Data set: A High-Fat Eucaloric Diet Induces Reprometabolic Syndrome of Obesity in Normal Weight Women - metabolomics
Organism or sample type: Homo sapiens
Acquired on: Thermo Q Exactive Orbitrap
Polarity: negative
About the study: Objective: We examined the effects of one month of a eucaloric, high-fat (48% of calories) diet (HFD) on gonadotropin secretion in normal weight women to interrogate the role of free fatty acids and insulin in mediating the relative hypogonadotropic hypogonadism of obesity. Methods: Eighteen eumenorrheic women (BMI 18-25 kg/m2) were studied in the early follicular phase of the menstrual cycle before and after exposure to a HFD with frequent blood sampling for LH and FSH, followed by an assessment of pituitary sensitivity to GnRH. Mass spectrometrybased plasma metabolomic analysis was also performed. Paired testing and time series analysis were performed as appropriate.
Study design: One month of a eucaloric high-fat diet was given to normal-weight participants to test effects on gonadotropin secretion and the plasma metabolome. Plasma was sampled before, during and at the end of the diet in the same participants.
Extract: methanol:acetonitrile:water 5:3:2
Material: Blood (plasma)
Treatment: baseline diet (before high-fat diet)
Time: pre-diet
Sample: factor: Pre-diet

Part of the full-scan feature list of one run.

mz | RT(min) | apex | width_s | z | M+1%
369.175 | 1.79 | 3.3e6 | 2 | 1 | 20
397.206 | 1.79 | 1.1e6 | 2 | 1 | 20
399.222 | 1.80 | 5.5e5 | 2 | 1 | 22
449.151 | 1.81 | 7.5e5 | 2 | 1 | 22
448.307 | 1.82 | 1.1e6 | 2 | 1 | 27
94.979 | 1.83 | 3.0e6 | 2 | - | -
194.905 | 1.83 | 1.2e6 | 6 | - | -
114.933 | 1.85 | 1.0e6 | 6 | - | -
175.079 | 1.85 | 4.9e5 | 5 | - | -
363.061 | 1.86 | 1.4e6 | 4 | 1 | 18
377.077 | 1.86 | 4.9e5 | 4 | 1 | 20
299.045 | 1.86 | 1.0e7 | 4 | - | -
307.065 | 1.86 | 2.0e6 | 5 | 1 | 9
242.176 | 1.86 | 1.9e6 | 4 | 1 | 17
300.044 | 1.86 | 1.5e6 | 4 | 1 | 12
345.050 | 1.86 | 1.3e6 | 5 | 1 | 15
301.041 | 1.86 | 1.2e6 | 4 | 1 | 6
261.060 | 1.86 | 9.6e5 | 5 | - | -
367.032 | 1.86 | 9.3e5 | 4 | 1 | 18
343.140 | 1.86 | 4.7e5 | 2 | - | -
239.077 | 1.87 | 1.1e8 | 4 | 1 | 3
285.083 | 1.87 | 8.4e7 | 4 | 1 | 9
299.099 | 1.87 | 4.5e7 | 4 | 1 | 10
116.927 | 1.87 | 2.3e7 | 18 | - | -
240.077 | 1.87 | 7.4e6 | 4 | 1 | 19
275.055 | 1.87 | 4.1e6 | 4 | - | -
221.067 | 1.87 | 2.4e6 | 4 | 1 | 6
377.022 | 1.87 | 1.8e6 | 3 | 1 | 21
121.028 | 1.87 | 1.7e6 | 4 | - | -
359.066 | 1.87 | 7.1e5 | 7 | 1 | 17
503.109 | 1.87 | 6.6e5 | 3 | 1 | 40
321.081 | 1.87 | 5.8e5 | 5 | 1 | 12
145.051 | 1.87 | 5.5e5 | 3 | - | -
297.135 | 1.87 | 4.4e5 | 2 | 1 | 20
443.142 | 1.87 | 5.8e6 | 3 | 1 | 31
265.148 | 1.87 | 5.1e6 | 2 | 1 | 14
267.073 | 1.87 | 1.3e6 | 4 | - | -
146.024 | 1.87 | 9.4e5 | 3 | 1 | 8
76.969 | 1.87 | 7.8e5 | 5 | - | -
277.185 | 1.87 | 7.2e5 | 3 | 1 | 16
359.011 | 1.87 | 4.7e5 | 3 | 1 | 22
297.153 | 1.88 | 2.4e6 | 2 | 1 | 16
339.003 | 1.88 | 8.6e5 | 4 | 1 | 21
277.052 | 1.88 | 1.5e6 | 4 | 1 | 6
127.000 | 1.89 | 2.9e6 | 1 | - | -
302.074 | 1.89 | 7.5e5 | 5 | - | -
144.044 | 1.90 | 2.3e6 | 4 | - | -
309.174 | 1.90 | 1.2e6 | 2 | 1 | 17
279.164 | 1.90 | 5.0e5 | 2 | 1 | 16
311.169 | 1.91 | 7.0e6 | 2 | 1 | 18
165.040 | 1.91 | 1.1e6 | 2 | - | -
239.068 | 1.91 | 9.8e5 | 5 | - | -
608.319 | 1.91 | 4.3e5 | 8 | 1 | 33
143.107 | 1.91 | 2.9e6 | 4 | - | -
94.979 | 1.91 | 2.1e6 | 6 | - | -
267.124 | 1.91 | 1.4e6 | 3 | 1 | 15
134.893 | 1.91 | 1.2e6 | 12 | - | -
353.201 | 1.91 | 5.2e5 | 2 | 1 | 22
100.932 | 1.92 | 4.7e5 | 15 | - | -
293.180 | 1.93 | 1.3e6 | 2 | 1 | 14
325.185 | 1.94 | 5.2e6 | 2 | 1 | 20
540.331 | 1.94 | 6.7e6 | 6 | 1 | 28
554.347 | 1.94 | 4.4e6 | 6 | 1 | 29
161.099 | 1.94 | 3.9e6 | 5 | - | -
222.125 | 1.94 | 1.4e6 | 7 | - | -
556.326 | 1.94 | 5.0e5 | 5 | 1 | 29
237.098 | 1.95 | 6.3e5 | 6 | - | -
407.208 | 1.95 | 4.6e5 | 2 | 1 | 19
221.121 | 1.96 | 1.7e7 | 6 | - | -
207.105 | 1.96 | 6.4e6 | 6 | 1 | 8
834.530 | 1.96 | 3.5e6 | 8 | 1 | 52
339.200 | 1.96 | 2.9e6 | 2 | 1 | 21
832.514 | 1.96 | 1.2e6 | 9 | 1 | 52
283.104 | 1.96 | 8.8e5 | 5 | 1 | 9
476.279 | 1.96 | 7.9e5 | 3 | 1 | 23
810.530 | 1.96 | 7.1e5 | 9 | 1 | 47
882.530 | 1.96 | 6.7e5 | 7 | 1 | 53
223.118 | 1.96 | 6.2e5 | 7 | - | -
808.514 | 1.96 | 5.6e5 | 9 | - | -
222.121 | 1.96 | 5.1e5 | 7 | - | -
158.060 | 1.97 | 2.4e6 | 2 | 1 | 9
564.331 | 1.99 | 3.0e6 | 6 | 1 | 29
578.347 | 1.99 | 2.0e6 | 6 | 1 | 30
141.016 | 2.01 | 2.9e6 | 22 | 1 | 5
478.294 | 2.03 | 4.5e5 | 6 | 1 | 22
143.107 | 2.04 | 2.6e6 | 5 | 1 | 9
443.142 | 2.04 | 1.6e6 | 12 | 1 | 28
568.363 | 2.04 | 7.4e5 | 11 | 1 | 29
582.378 | 2.04 | 4.5e5 | 11 | 1 | 33
239.060 | 2.07 | 8.5e6 | 2 | 1 | 2
223.028 | 2.07 | 1.6e6 | 2 | - | -
240.058 | 2.07 | 1.1e6 | 2 | 1 | 9
465.305 | 2.09 | 1.1e6 | 2 | 1 | 29
357.123 | 2.09 | 6.3e5 | 8 | 1 | 17
566.347 | 2.09 | 5.8e5 | 9 | 1 | 30
580.363 | 2.09 | 4.5e5 | 10 | 1 | 30
405.268 | 2.10 | 9.3e5 | 8 | 1 | 22
160.956 | 2.10 | 6.1e5 | 3 | - | -
419.284 | 2.10 | 4.5e5 | 8 | 1 | 30
429.180 | 2.10 | 3.4e6 | 8 | 1 | 25
